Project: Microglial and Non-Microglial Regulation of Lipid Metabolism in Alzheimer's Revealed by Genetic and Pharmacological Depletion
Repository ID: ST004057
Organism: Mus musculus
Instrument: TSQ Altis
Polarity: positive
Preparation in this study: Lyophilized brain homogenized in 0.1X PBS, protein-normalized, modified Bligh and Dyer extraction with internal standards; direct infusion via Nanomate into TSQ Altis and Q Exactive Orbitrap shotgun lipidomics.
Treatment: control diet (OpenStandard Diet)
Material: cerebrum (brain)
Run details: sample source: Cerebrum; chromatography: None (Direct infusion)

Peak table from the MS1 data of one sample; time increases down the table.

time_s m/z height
329 973.8 2.4e5
329 876.6 2.3e5
329 963.9 2.0e5
329 828.4 2.6e5
329 824.2 2.5e5
329 884.2 2.4e5
329 991.8 2.1e5
329 985.3 2.0e5
330 653.5 6.7e5
330 960.8 2.2e5
330 643.1 2.0e5
331 846.3 2.5e5
331 941.0 2.3e5
332 913.8 1.1e6
332 913.0 5.7e5
332 972.6 2.0e5
332 993.5 1.9e5
332 992.4 1.6e5
333 704.4 3.8e5
333 637.3 3.7e5
333 886.0 3.0e5
333 974.5 2.5e5
333 706.0 2.3e5
333 923.6 2.3e5
333 950.7 2.2e5
333 938.5 2.1e5
333 874.2 1.8e5
333 643.5 7.7e5
333 644.5 5.3e5
333 855.3 4.0e5
333 971.2 3.3e5
333 869.7 3.2e5
333 862.6 3.0e5
333 940.0 2.8e5
333 861.7 2.7e5
333 942.8 2.5e5
333 895.5 2.4e5
333 954.8 2.4e5
333 921.5 2.3e5
333 876.0 2.0e5
333 933.0 1.9e5
333 655.9 1.8e5
333 979.1 1.8e5
333 639.8 1.8e5
333 920.0 1.8e5
333 728.3 1.7e5
333 953.1 1.7e5
333 666.9 1.6e5
334 999.5 3.8e5
334 998.9 3.3e5
334 871.6 3.1e5
334 951.6 2.7e5
334 614.5 2.7e5
334 916.8 2.6e5
334 665.3 2.4e5
334 953.8 2.1e5
334 908.7 2.0e5
334 642.7 1.8e5
335 885.7 3.4e5
335 851.6 3.0e5
335 864.2 2.7e5
335 882.7 2.5e5
335 702.4 2.5e5
335 963.6 2.1e5
335 987.5 2.0e5
335 995.4 1.9e5
335 627.1 1.7e5
335 911.0 1.7e5
336 654.5 5.1e5
336 903.7 3.7e5
336 902.6 3.5e5
336 997.8 3.2e5
336 649.5 2.7e5
336 637.7 2.7e5
336 967.8 2.6e5
336 912.5 2.5e5
336 877.2 2.1e5
336 905.3 2.0e5
336 640.3 1.9e5
336 948.3 1.7e5
337 703.5 6.3e5
337 635.5 2.8e5
337 934.4 2.6e5
337 830.0 2.5e5
337 880.5 2.4e5
337 641.5 2.4e5
337 892.3 2.2e5
337 955.3 2.1e5
337 664.4 2.1e5
337 975.8 1.8e5
337 844.5 6.3e5
337 613.9 3.1e5
337 893.0 2.3e5
338 827.8 7.7e5
338 687.9 2.4e5
338 619.0 2.1e5
338 965.2 1.7e5
339 672.6 2.6e5
339 824.1 2.5e5
339 954.4 1.7e5
340 713.7 9.2e5
340 932.6 3.4e5
340 857.0 2.3e5
340 986.1 1.8e5
340 961.3 1.8e5
340 668.6 1.7e5
341 938.8 4.1e5
341 950.3 2.0e5
341 869.4 4.5e5
341 905.8 2.1e5
341 969.1 2.1e5
342 830.7 9.8e5
342 831.6 8.4e5
342 991.7 2.4e5
342 612.1 2.1e5
342 882.3 2.1e5
343 674.4 6.9e5
343 663.1 2.6e5
343 937.7 2.5e5
343 935.7 2.5e5
343 635.1 2.0e5
343 908.1 2.0e5
343 608.6 1.7e5
343 962.8 1.6e5
344 983.2 2.2e5
344 712.0 2.2e5
344 880.9 2.0e5
344 960.1 1.8e5
345 778.6 7.0e5
345 930.1 4.3e5
345 930.7 4.0e5
345 658.6 4.0e5
345 859.7 2.9e5
345 638.7 2.4e5
345 728.6 2.3e5
345 876.0 2.2e5
345 664.7 2.1e5
345 996.8 2.0e5
345 979.6 2.0e5
345 867.4 1.9e5
345 619.9 1.9e5
345 897.7 4.9e5
345 896.4 3.7e5
345 884.8 2.8e5
345 957.1 2.6e5
345 938.5 2.2e5
345 924.6 2.2e5
345 721.0 1.9e5
345 980.0 1.9e5
345 918.2 1.9e5
346 886.7 3.0e5
346 900.5 3.0e5
346 620.9 2.5e5
346 959.5 2.4e5
346 906.7 2.2e5
346 933.2 2.1e5
346 720.3 2.1e5
346 878.2 2.0e5
346 992.2 2.0e5
346 963.2 1.9e5
346 926.0 1.8e5
346 941.0 1.6e5
347 894.5 4.9e5
347 629.0 3.3e5
347 643.4 2.6e5
347 910.7 2.5e5
347 974.9 2.1e5
347 642.5 1.9e5
347 623.7 1.8e5
347 652.2 1.8e5
347 959.2 1.7e5
348 877.7 6.5e5
348 667.6 4.2e5
348 638.1 2.3e5
348 934.5 2.3e5
349 855.7 4.9e5
349 955.8 4.0e5
349 897.2 2.4e5
349 686.5 2.2e5
349 668.0 1.8e5
349 639.1 1.7e5
349 636.9 3.4e5
349 946.0 3.0e5
349 868.7 2.4e5
349 965.7 2.1e5
349 891.0 1.7e5
350 709.2 3.6e5
350 844.9 3.1e5
350 969.9 2.8e5
350 874.8 2.5e5
350 987.8 2.4e5
350 953.6 2.2e5
350 969.0 2.2e5
350 985.7 2.2e5
350 881.4 2.0e5
350 923.3 1.8e5
350 980.5 1.7e5
351 673.4 1.2e6
351 887.7 3.4e5
351 635.0 2.5e5
